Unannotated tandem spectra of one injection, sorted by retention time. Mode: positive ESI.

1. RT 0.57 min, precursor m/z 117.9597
mass/charge:
58.0653; 59.0732; 76.9333
abundance:
100.00; 59.81; 7.64

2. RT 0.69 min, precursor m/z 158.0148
mass/charge:
70.9794; 75.9351; 78.9968; 84.0111; 88.9900; 93.9457; 102.0215; 107.0005; 116.9880; 134.9987
abundance:
26.51; 89.94; 13.68; 32.08; 87.30; 51.95; 31.79; 59.08; 32.62; 100.00

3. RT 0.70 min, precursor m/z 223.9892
mass/charge:
98.9776; 116.9882; 126.9726; 134.9987; 144.9832; 153.0094; 162.9938; 172.9782; 190.9886; 218.9838
abundance:
22.99; 72.07; 9.47; 99.85; 36.52; 13.94; 94.53; 30.98; 100.00; 25.66

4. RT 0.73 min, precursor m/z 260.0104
mass/charge:
84.9594; 134.9985; 162.9937; 172.9782; 180.9298; 182.9626; 190.9885; 200.9729; 218.9838; 232.0155
abundance:
27.54; 20.43; 24.43; 46.12; 12.39; 11.75; 81.84; 77.10; 100.00; 13.95

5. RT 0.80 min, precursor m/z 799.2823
mass/charge:
87.0555; 111.9442; 133.0616; 497.2769; 711.8922
abundance:
17.04; 8.73; 100.00; 15.99; 13.72

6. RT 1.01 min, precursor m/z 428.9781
mass/charge:
116.9659; 156.9972; 182.9768; 197.0286; 207.0130; 223.0083; 225.0239; 248.9875; 251.0031; 266.9982
abundance:
21.06; 80.91; 90.09; 22.23; 21.68; 100.00; 34.81; 34.91; 26.54; 18.49

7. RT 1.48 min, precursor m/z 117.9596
mass/charge:
58.0649; 59.0728; 76.9328
abundance:
100.00; 63.48; 6.11

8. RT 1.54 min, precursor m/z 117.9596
mass/charge:
58.0649; 59.0727; 76.9327
abundance:
100.00; 63.23; 5.83

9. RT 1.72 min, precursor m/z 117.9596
mass/charge:
58.0649; 59.0727; 76.9327
abundance:
100.00; 64.45; 6.46

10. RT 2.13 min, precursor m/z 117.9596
mass/charge:
58.0649; 59.0727; 76.9327
abundance:
100.00; 61.13; 5.45

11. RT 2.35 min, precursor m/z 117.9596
mass/charge:
58.0650; 59.0728; 76.9328
abundance:
100.00; 62.70; 5.39

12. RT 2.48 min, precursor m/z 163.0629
mass/charge:
55.9343; 80.9449; 91.0541; 98.9555; 116.9661; 139.9826
abundance:
12.36; 48.29; 21.86; 68.85; 100.00; 7.48

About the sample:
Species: Piper
MS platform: Orbitrap ID-X
Study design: Twenty-seven Piper species were profiled by untargeted LC-HRMS to survey their chemistry, especially alkaloids. Leaf extracts were analysed in data-dependent acquisition mode. Each run is a different species.
Preparation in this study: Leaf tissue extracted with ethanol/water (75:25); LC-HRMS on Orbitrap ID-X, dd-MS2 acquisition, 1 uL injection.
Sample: extract: ethanol/water 75:25; method: LC-HRMS Orbitrap ID-X, dd-MS2, 1 uL injection; material: leaf
Title: Piper Plants LC-HRMS Screening
